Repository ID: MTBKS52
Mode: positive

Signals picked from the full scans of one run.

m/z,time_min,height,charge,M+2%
537.191,10.62,2.0e0,-,-
354.273,10.63,1.4e1,-,-
100.013,10.63,1.1e1,-,-
128.951,10.64,3.6e1,-,-
731.289,10.64,1.1e1,-,-
110.513,10.64,5.1e0,-,-
141.000,10.65,1.6e1,-,-
154.991,10.65,2.2e1,-,-
277.618,10.65,3.0e0,-,-
486.788,10.65,2.0e0,-,-
117.957,10.66,7.1e0,-,-
112.799,10.66,3.0e0,-,-
243.890,10.67,9.1e0,-,-
101.014,10.67,5.1e0,-,-
108.962,10.67,3.0e0,-,-
182.976,10.68,2.2e1,-,-
617.228,10.68,4.4e0,-,-
102.028,10.69,8.1e0,-,-
130.972,10.71,3.2e1,-,-
144.982,10.71,6.1e0,-,-
282.228,10.71,3.0e0,-,-
730.300,10.71,2.0e1,-,-
111.979,10.72,1.6e1,-,-
187.953,10.72,6.1e0,-,-
335.259,10.73,1.5e1,-,-
102.126,10.73,5.1e0,-,-
575.265,10.73,3.0e0,-,-
138.983,10.74,7.1e0,-,-
243.888,10.76,1.1e1,-,-
733.286,10.76,4.1e0,-,-
114.018,10.76,3.0e0,-,-
660.360,10.76,3.0e0,-,-
171.992,10.76,1.1e1,-,-
731.289,10.76,1.0e1,-,-
412.240,10.77,3.0e0,-,-
182.989,10.79,1.7e1,-,-
304.914,10.79,3.0e0,-,-
111.522,10.80,2.2e1,-,-
702.368,10.80,2.0e0,-,-
149.039,10.81,3.0e0,-,-
